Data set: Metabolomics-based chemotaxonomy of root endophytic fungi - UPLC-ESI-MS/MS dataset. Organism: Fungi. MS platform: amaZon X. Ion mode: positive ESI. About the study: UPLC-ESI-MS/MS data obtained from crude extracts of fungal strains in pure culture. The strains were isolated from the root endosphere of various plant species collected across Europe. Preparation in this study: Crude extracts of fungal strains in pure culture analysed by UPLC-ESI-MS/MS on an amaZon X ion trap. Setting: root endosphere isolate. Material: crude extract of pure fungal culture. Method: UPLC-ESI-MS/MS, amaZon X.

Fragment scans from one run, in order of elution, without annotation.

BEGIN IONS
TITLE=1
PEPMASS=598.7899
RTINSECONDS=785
177.1169 30
221.2632 13
265.0633 27
283.0816 19
298.7168 11
299.0239 15
299.2940 60
299.8761 15
300.1249 11
309.1474 37
317.2451 12
327.2932 12
328.1883 10
343.2226 45
353.0449 18
371.2099 190
372.2008 24
493.3267 59
494.3065 12
537.3723 28
580.5543 10
580.7330 15
581.3224 999
582.3021 237
583.2866 34
END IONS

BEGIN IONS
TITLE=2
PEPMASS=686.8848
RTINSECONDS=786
221.0808 49
239.0721 18
265.1463 29
283.0767 19
299.1434 88
300.1727 20
309.1463 76
327.1083 16
342.9633 57
343.2953 27
344.1018 21
353.1111 58
354.0451 15
371.1506 24
397.1776 27
406.2168 20
409.3184 14
415.2956 37
429.0554 20
441.1590 18
449.6529 16
459.2361 148
493.3580 15
537.3310 14
545.2093 24
546.1467 16
581.2965 25
581.4932 36
583.3330 16
625.4567 32
647.0845 15
653.3030 16
668.7800 30
669.3961 999
670.3782 143
671.4074 23
END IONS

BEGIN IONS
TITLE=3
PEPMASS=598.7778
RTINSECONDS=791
177.0722 24
221.0638 22
265.1371 19
283.1227 12
299.2404 45
300.3240 12
327.0877 25
343.1925 46
343.8622 12
353.1779 13
371.1867 226
372.1940 36
493.3642 28
494.1312 11
537.1750 15
537.4209 13
538.3374 12
580.2708 10
580.5595 24
581.3362 999
582.3215 221
583.3519 12
END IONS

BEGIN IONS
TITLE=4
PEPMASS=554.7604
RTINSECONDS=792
177.0501 20
221.0529 13
264.9965 11
283.1305 16
299.1980 24
327.1376 172
328.1809 35
343.2192 79
345.0981 11
449.4093 33
493.2583 11
536.4923 21
537.3387 999
538.3754 302
539.2496 35
END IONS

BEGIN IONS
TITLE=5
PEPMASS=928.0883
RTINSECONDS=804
351.2538 62
369.2189 244
370.2822 53
395.2344 671
396.2763 95
437.2443 73
483.1939 46
495.3122 40
555.3362 999
556.3080 230
563.3287 88
565.2961 58
581.3097 783
582.3043 256
623.4179 112
669.3263 40
723.4218 50
741.4733 775
742.4628 391
743.4960 58
749.4321 65
757.5178 63
767.4695 618
768.3991 236
785.5582 144
809.4236 39
865.5797 150
867.5626 74
879.8691 43
889.5106 160
890.3340 82
890.5637 51
891.6973 73
892.5448 38
909.4414 56
925.6450 181
END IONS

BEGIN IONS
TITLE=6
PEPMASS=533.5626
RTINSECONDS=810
177.0927 28
179.0485 84
193.1424 16
207.0814 30
219.0866 30
221.0614 111
222.0988 47
235.1140 297
236.1352 688
237.1579 177
250.9154 25
253.1438 187
254.1573 42
270.2406 19
305.1739 295
306.1964 83
319.1866 138
321.2219 39
337.2035 726
338.2432 106
365.2134 999
366.1933 162
367.2060 24
386.3033 32
417.7892 48
418.2361 23
452.4283 25
455.2701 24
456.3627 25
473.3303 425
474.3672 123
475.4034 29
514.3893 33
515.1152 24
515.4111 27
516.2029 31
END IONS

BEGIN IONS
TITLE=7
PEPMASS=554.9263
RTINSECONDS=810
197.0957 493
221.1107 59
227.2195 33
239.1419 23
298.9350 39
312.3238 30
327.1690 287
328.1136 70
341.2051 45
342.1406 21
343.1248 109
357.2226 43
358.4212 26
359.1954 32
371.0931 42
375.2715 39
387.2234 81
393.2790 27
439.3022 31
439.7755 34
443.3397 21
479.3053 23
495.0792 20
495.2866 70
497.1260 25
507.2341 55
510.3305 43
516.8091 24
531.9611 20
533.7749 27
535.3640 34
536.4666 85
537.3858 999
537.9679 52
538.3951 380
539.1608 46
END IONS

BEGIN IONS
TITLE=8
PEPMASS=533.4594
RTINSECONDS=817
177.2207 27
179.0297 162
207.0673 180
208.0525 37
221.1147 151
235.0979 196
236.1209 999
237.1202 133
251.1110 25
253.0977 161
255.2550 23
296.3705 23
305.1652 119
306.1660 28
318.1638 39
319.2952 86
320.2549 31
321.2164 106
337.1854 344
338.2632 32
339.3779 43
349.2648 63
363.1480 35
365.1735 336
366.1820 54
411.2037 32
452.3817 72
455.3489 33
459.2989 29
473.3051 195
474.3379 42
487.4251 25
514.3817 40
515.2468 121
516.3319 29
517.3353 45
END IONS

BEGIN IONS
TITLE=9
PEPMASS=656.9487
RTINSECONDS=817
221.0781 34
265.1368 20
265.9703 22
308.9826 11
309.2361 16
313.2702 71
314.2852 38
323.1330 13
353.2621 15
356.6813 14
357.1790 42
358.2892 23
370.4150 14
371.2206 29
415.2022 144
416.1601 46
459.2778 21
507.4425 16
551.4462 40
577.5829 10
595.3792 36
596.2836 12
596.6364 14
616.5098 10
621.3548 16
635.2130 11
637.3111 13
638.3711 13
638.8655 31
639.3889 999
640.3422 184
641.3920 56
END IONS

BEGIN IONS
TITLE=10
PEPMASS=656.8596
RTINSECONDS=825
264.9775 84
307.1555 70
309.1439 86
313.0020 144
349.2271 76
355.0497 60
362.2099 61
383.2170 216
399.4148 94
415.2750 196
445.0871 68
445.2411 63
459.2459 131
467.3127 61
499.2856 51
509.4316 66
510.3360 58
511.2946 81
587.0302 111
593.5209 64
597.4805 57
599.4085 83
600.7134 63
611.1917 71
617.4351 66
619.4544 177
620.3462 98
621.3633 89
623.3434 51
636.0641 68
637.3643 280
638.4708 162
639.4100 999
640.3309 651
641.2233 195
641.4914 62
END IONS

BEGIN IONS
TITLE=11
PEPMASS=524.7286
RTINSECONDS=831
177.0738 26
221.0641 22
227.2280 15
239.2140 32
255.2050 21
265.1109 15
270.2952 67
271.2621 18
283.1514 118
284.1812 34
293.1472 17
297.2504 17
309.1750 14
312.3031 25
323.3109 13
327.1670 368
331.0477 15
357.2728 19
385.2459 13
385.7422 14
392.2728 15
411.4068 14
449.2738 15
464.4881 13
465.3244 27
467.3966 34
478.3550 31
479.3984 14
491.2529 16
505.3664 35
506.4706 65
507.3562 999
508.3476 317
509.2903 304
510.0877 18
514.8159 34
END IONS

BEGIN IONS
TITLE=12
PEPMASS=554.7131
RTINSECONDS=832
191.1178 18
195.0685 26
221.1662 22
270.2694 432
271.2920 94
272.1764 34
283.2513 975
284.2369 144
285.3292 31
297.2786 29
298.3035 999
299.3058 156
300.1952 25
311.3221 601
312.2837 179
316.2636 27
327.1428 82
339.8662 16
341.8401 17
343.1241 28
362.2397 36
371.1780 50
372.8046 19
395.3967 18
418.3672 29
449.3257 16
458.9597 17
498.5589 16
507.2925 15
510.4292 33
535.4387 15
536.4050 83
537.3281 442
538.3549 148
538.8131 26
539.3585 108
END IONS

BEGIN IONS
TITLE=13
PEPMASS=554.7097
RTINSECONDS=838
177.0619 53
221.0844 64
264.9969 40
270.3007 237
271.2847 64
283.2720 401
284.2309 77
296.2796 301
297.2844 205
298.3445 350
299.3099 90
300.2716 81
301.3104 64
309.0731 33
311.3118 397
312.2957 81
327.1444 197
328.0087 57
341.2609 34
342.8063 30
343.2085 58
344.2511 37
371.1459 184
397.2075 33
472.3477 38
507.3054 48
508.2697 34
509.3985 37
519.1854 35
520.5665 70
535.2791 91
535.4814 61
536.3875 194
537.3062 999
538.3315 346
539.3147 201
END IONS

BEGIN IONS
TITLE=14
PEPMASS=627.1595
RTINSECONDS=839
177.0552 43
221.0398 50
223.0051 53
225.0148 54
226.8968 40
239.0346 40
269.2401 104
283.2184 151
284.2028 52
290.1158 56
304.9282 43
311.2555 42
321.2599 47
327.2710 93
329.0015 54
351.1791 68
355.0537 117
370.3833 40
371.1633 490
415.2149 234
451.2837 46
481.3900 41
513.2950 64
560.5584 42
565.3394 40
591.4802 66
592.1638 56
593.4742 106
607.4622 72
608.4799 42
609.0619 261
609.3857 999
610.4435 310
611.1092 70
611.3740 106
613.5869 67
END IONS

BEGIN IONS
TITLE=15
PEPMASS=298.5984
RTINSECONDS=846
100.1146 126
112.9010 657
127.1708 331
132.9594 221
161.8345 193
171.0837 133
183.1157 325
195.1181 34
201.1474 161
206.8633 65
212.2408 181
219.1703 164
223.1153 152
227.1734 29
236.7589 251
240.0528 74
241.0519 44
252.9282 147
261.1780 108
272.8969 296
279.1563 999
280.1165 210
281.1740 350
END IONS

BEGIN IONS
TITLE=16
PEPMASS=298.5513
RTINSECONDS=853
133.1152 298
137.1781 598
149.1780 210
172.8651 216
183.0224 165
186.8322 109
194.9280 190
199.1784 254
212.0847 272
217.0520 91
218.1473 95
222.1169 129
225.2717 351
235.1473 149
241.1782 499
250.1782 149
251.1471 179
252.7985 502
254.2406 393
255.9747 549
262.7202 271
263.1177 433
268.2014 420
278.1135 381
278.8671 484
279.1702 999
280.2604 302
END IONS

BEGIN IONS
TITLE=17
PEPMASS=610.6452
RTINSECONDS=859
268.9883 144
269.9230 42
270.9168 37
283.2627 15
284.9698 70
285.9163 31
286.9619 22
355.0221 999
356.0323 328
356.9974 125
371.0834 15
375.4203 10
415.0483 25
442.1927 11
535.3019 14
598.1483 12
598.5874 11
END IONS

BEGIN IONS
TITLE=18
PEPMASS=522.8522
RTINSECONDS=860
270.3346 708
270.9973 14
271.3366 147
298.3503 999
299.3702 191
503.3168 23
505.1915 22
END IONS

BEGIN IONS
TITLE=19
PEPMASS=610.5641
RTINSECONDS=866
268.9388 142
269.9571 42
270.9278 12
283.2195 18
284.9502 91
285.9590 36
286.9578 11
325.2212 12
343.1874 15
355.0203 999
356.0201 277
357.0195 157
371.0386 22
414.9662 17
416.0102 13
535.4058 14
592.1974 11
593.2682 25
END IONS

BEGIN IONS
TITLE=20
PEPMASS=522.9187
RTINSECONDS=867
151.0753 28
174.1469 32
224.8665 46
254.9907 35
263.1273 40
267.1520 48
268.2789 41
282.1780 42
296.2868 42
297.2159 30
298.3541 999
299.3108 150
329.3031 44
371.2094 26
380.2460 29
381.1765 41
391.1845 30
409.2093 38
419.2281 24
420.1548 29
436.3968 30
436.8666 48
450.4611 51
460.4310 49
465.3869 41
468.3342 25
478.3073 49
483.0922 43
495.2730 27
503.3310 50
504.2120 56
505.3690 182
506.0845 25
507.3818 91
508.4616 35
513.6792 27
END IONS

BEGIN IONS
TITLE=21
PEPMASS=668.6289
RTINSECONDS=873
283.3019 704
284.2996 179
309.2906 77
311.2984 999
313.3819 47
325.1972 64
325.3568 50
326.3306 52
355.2724 72
429.0590 66
431.0615 42
444.7043 54
457.2360 48
469.5382 58
487.2092 42
493.3540 57
524.4484 53
535.6782 47
537.2110 70
537.3722 47
538.0555 43
538.4097 84
555.4262 45
593.3881 278
594.4822 135
599.9460 41
611.4949 41
623.3600 49
630.5062 69
631.2714 65
631.4516 45
632.5051 72
644.4170 64
650.3657 114
651.2781 92
657.7433 76
END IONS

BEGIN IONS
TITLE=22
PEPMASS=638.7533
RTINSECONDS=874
228.1783 62
233.2015 62
234.0845 57
269.2067 61
283.2770 999
284.2984 154
291.1322 131
308.8035 61
311.2741 807
312.2200 147
336.1493 57
341.2718 61
345.2719 59
371.1980 72
371.3599 63
429.1663 70
461.7094 56
465.1898 92
484.1528 59
509.2083 62
529.5846 58
535.2896 67
571.2933 69
592.3676 143
605.0886 65
610.4016 72
611.3345 56
617.8655 69
619.4006 147
620.4992 90
623.4365 97
628.0776 73
END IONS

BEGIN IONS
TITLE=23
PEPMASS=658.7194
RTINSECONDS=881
239.0807 133
298.1157 119
309.1358 495
311.2266 155
313.8035 240
315.1955 178
316.3299 122
329.1090 131
361.2367 212
371.1951 362
393.2108 120
395.1939 186
397.2418 177
429.2551 405
431.1621 201
433.0220 118
459.1523 999
460.1871 273
460.3152 108
493.3053 100
501.7411 121
515.5501 133
520.5537 117
547.2789 113
612.7688 108
619.5126 107
622.3165 133
623.4229 202
640.3165 600
640.6315 115
641.1066 244
641.3760 741
642.3597 320
643.3600 126
648.5638 155
648.8857 108
END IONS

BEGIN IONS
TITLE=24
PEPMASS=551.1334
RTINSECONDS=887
177.0069 67
213.0216 14
228.0845 19
236.1781 25
283.1545 79
296.3076 36
297.3517 20
298.3691 999
299.3296 227
301.0842 18
311.0547 22
315.2104 12
326.1320 13
341.1024 93
341.3361 19
359.2270 21
384.8974 16
385.3282 29
404.1782 12
413.3658 16
428.2737 12
439.0866 12
447.3433 23
480.2748 18
486.1779 12
507.3630 30
509.4904 18
515.1631 16
516.0536 11
531.1859 15
533.2516 54
534.2104 18
534.5620 17
534.8018 65
535.3885 979
543.9594 11
END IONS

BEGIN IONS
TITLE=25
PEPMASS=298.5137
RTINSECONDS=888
100.0414 140
101.0821 120
109.1167 113
113.0534 110
114.1152 269
122.1468 121
123.1046 65
142.0219 317
151.0843 717
158.1151 109
164.1452 138
166.8660 298
175.0532 137
184.0973 188
184.8659 383
195.0839 33
199.0531 136
237.2428 178
238.0216 129
250.0840 180
252.8030 224
263.1779 222
268.1156 251
270.3024 107
278.1617 177
279.2408 999
280.2113 630
282.3045 335
283.0862 84
283.2419 28
END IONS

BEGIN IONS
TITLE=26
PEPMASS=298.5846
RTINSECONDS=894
100.0502 294
100.9894 171
123.1469 251
132.9904 317
144.1526 207
148.1154 529
159.0532 620
170.1155 384
173.0836 122
177.0064 543
182.1468 519
184.1389 366
195.1072 750
205.1045 46
207.1771 466
208.1777 634
209.1146 109
213.0218 705
217.0837 131
221.1464 487
238.1154 518
239.1043 829
250.7771 999
251.2427 625
252.2917 44
252.7697 205
253.0725 320
255.3027 462
263.2407 996
268.8499 483
273.8642 371
279.1973 999
280.0452 693
281.0525 552
END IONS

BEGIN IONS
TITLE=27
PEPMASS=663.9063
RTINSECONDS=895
231.0190 47
233.1398 127
235.1138 40
283.2918 53
290.8405 45
291.1286 41
349.1872 68
405.2917 68
407.1741 46
430.4344 39
490.4561 54
495.2602 332
496.2580 125
497.2903 84
519.2219 44
530.1801 44
543.4879 41
551.2765 617
552.2847 352
558.3170 56
560.3578 45
561.7269 42
599.2566 56
607.3258 999
608.2887 212
609.3319 46
618.3765 55
621.4122 72
636.8710 43
650.4344 61
651.5137 55
END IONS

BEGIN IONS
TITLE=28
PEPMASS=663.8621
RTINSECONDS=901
233.1413 94
255.2357 43
269.2142 40
283.2951 275
284.3073 57
291.1631 29
311.2585 32
365.7503 27
384.3578 31
387.7093 29
406.1585 34
427.3048 27
465.3734 35
469.2196 29
481.2357 50
489.2955 53
490.3698 55
495.2390 213
496.1861 120
497.2548 34
509.3047 29
543.2905 49
551.2955 739
551.7487 51
552.2765 503
553.3019 66
593.2559 32
607.3093 999
608.2847 349
609.3331 45
619.3639 27
620.3204 37
632.2632 28
644.4309 40
646.4170 43
651.1806 40
END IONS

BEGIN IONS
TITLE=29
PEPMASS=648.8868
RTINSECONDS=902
213.1322 330
233.1552 884
245.0220 345
282.2093 335
283.2462 454
291.0171 999
391.1651 595
422.2105 535
423.1101 872
431.5023 344
444.8345 328
453.7977 386
475.3116 778
477.2006 301
482.2474 313
489.3069 416
490.4464 395
505.3058 399
517.4061 309
521.8342 340
527.3593 959
528.2952 596
563.4313 327
573.1205 325
579.3199 454
603.2708 412
605.3649 392
629.9812 364
630.5051 448
630.9579 381
632.1367 350
632.3716 462
635.3665 339
636.8343 385
END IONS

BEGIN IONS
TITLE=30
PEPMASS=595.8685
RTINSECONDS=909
213.0783 18
255.1231 297
256.0948 70
262.2375 16
271.1035 191
273.1346 25
283.2408 15
299.1473 14
309.2952 19
310.2568 15
312.2678 14
313.1861 999
314.1772 161
315.1394 19
316.1171 12
321.1714 21
327.1760 16
385.0934 16
406.3286 17
447.3975 14
470.3969 12
479.3205 17
483.3583 13
525.4604 19
529.8967 14
549.2916 16
550.3369 15
551.3784 13
552.3945 20
576.2111 34
577.3370 61
578.2373 15
578.7338 13
579.3123 77
580.4716 22
584.9251 22
END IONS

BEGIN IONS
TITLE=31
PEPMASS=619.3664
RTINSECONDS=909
175.1353 253
219.0644 314
233.1546 999
269.2302 536
271.1530 214
283.1036 255
291.1501 288
302.1781 234
323.2376 445
349.2712 265
375.1989 281
413.4017 209
447.1839 320
449.8357 196
465.3420 297
487.1470 283
499.3987 552
503.2422 208
523.2681 209
532.7900 191
533.4088 191
564.3596 196
575.3616 212
583.5425 197
598.3345 185
599.2292 236
600.4741 210
603.2069 425
606.3033 438
606.8783 234
607.1445 213
607.3120 292
607.6658 430
608.6358 417
608.8541 296
613.2415 214
END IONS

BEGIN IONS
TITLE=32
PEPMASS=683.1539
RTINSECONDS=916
261.7765 552
291.0807 795
295.2034 539
300.3011 734
309.6814 643
349.0330 465
357.2659 506
357.7700 550
366.9096 595
383.1025 464
439.2913 649
449.2041 547
452.7231 697
464.9296 709
475.8342 531
505.2828 638
506.2124 509
518.8973 490
521.3676 643
541.4282 518
578.3109 514
619.9340 772
638.8188 660
646.2317 455
663.4084 567
665.0323 676
665.3062 778
666.6475 999
674.4376 666
675.3405 459
END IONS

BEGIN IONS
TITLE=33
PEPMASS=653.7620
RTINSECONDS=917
233.0956 713
261.8394 453
291.2929 412
313.1269 347
345.2726 331
349.2224 503
382.1961 331
407.1753 400
430.8042 340
447.2956 336
455.2251 749
469.1472 683
475.2447 336
496.2873 445
535.4191 329
541.0803 427
563.3286 622
572.6155 380
573.3777 591
588.3149 431
594.3905 367
595.3540 447
607.3113 438
619.3528 341
621.3836 412
628.3557 319
641.5482 999
651.3646 587
END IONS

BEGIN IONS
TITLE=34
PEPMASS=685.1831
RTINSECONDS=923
235.0220 178
254.2092 173
366.4077 170
374.8594 123
377.8680 150
385.2718 139
395.2121 208
409.1475 168
415.7103 164
429.1024 150
429.9809 196
431.1155 109
449.2250 183
453.4023 112
454.2572 305
471.2719 192
472.5287 152
494.2157 240
495.4505 143
515.4177 999
531.7719 302
537.4283 158
542.4274 268
547.3046 208
567.4919 233
571.3664 282
571.6831 339
597.1490 181
598.4290 107
623.5574 346
631.7416 212
635.3968 243
666.4280 180
668.4169 377
669.2408 128
673.8657 144
END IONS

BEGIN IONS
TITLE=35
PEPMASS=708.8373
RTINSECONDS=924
252.1648 10
276.3167 12
510.4543 67
511.4390 19
528.4826 36
529.4505 13
546.4837 19
551.3478 20
552.2832 31
607.3581 374
608.3333 210
609.4431 24
662.7593 10
663.3630 999
663.6601 51
664.3434 345
665.3678 17
END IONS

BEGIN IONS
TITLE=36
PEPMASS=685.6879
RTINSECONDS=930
233.0078 481
272.9281 308
282.0845 278
360.8968 362
361.2739 541
367.2784 350
404.4844 326
407.1154 305
423.2726 387
429.1680 892
431.0457 843
439.1156 835
456.2406 297
460.2747 317
471.1794 401
472.3672 373
497.3292 369
501.1131 316
503.0933 295
505.3655 507
512.0535 323
513.2439 877
515.3315 937
534.7092 485
563.2412 739
581.9907 279
585.2407 310
599.5237 367
600.4025 306
613.3342 386
616.5130 492
619.2559 364
637.3051 811
654.8029 313
669.3234 999
683.2564 409
END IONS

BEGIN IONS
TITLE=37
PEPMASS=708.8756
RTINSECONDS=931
551.2545 29
552.2891 48
607.3346 300
608.3074 223
609.3217 33
641.5378 29
663.3918 999
663.7848 18
664.3821 399
665.3263 30
END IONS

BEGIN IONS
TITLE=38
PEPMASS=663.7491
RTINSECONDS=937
495.2663 213
496.2417 132
497.2719 40
551.3073 700
552.2705 350
553.2877 54
607.3019 999
607.8339 10
608.2770 241
609.2889 30
END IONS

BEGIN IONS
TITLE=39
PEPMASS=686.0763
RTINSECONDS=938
230.7741 325
233.0235 518
267.0339 550
291.1966 540
309.2628 529
355.0271 372
365.0535 383
367.2701 412
376.0243 380
393.2622 469
428.3789 848
429.0299 999
429.3417 474
429.5267 381
430.0182 451
442.3329 511
452.8031 335
477.2720 594
480.3482 338
498.2708 494
515.3541 354
516.2900 470
557.2661 785
585.3660 495
598.8379 521
614.4807 376
615.4511 328
616.2991 331
616.5297 767
633.3374 339
664.3168 398
667.3371 738
669.4539 331
673.3647 585
END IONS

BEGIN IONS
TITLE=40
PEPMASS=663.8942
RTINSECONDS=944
227.2471 28
337.7866 17
446.7675 13
488.2107 11
495.2227 211
496.2354 129
497.2028 36
550.5801 14
551.2754 754
552.2561 326
553.0921 13
553.4222 31
606.4500 10
607.2892 999
608.2928 349
609.2718 39
647.2860 18
END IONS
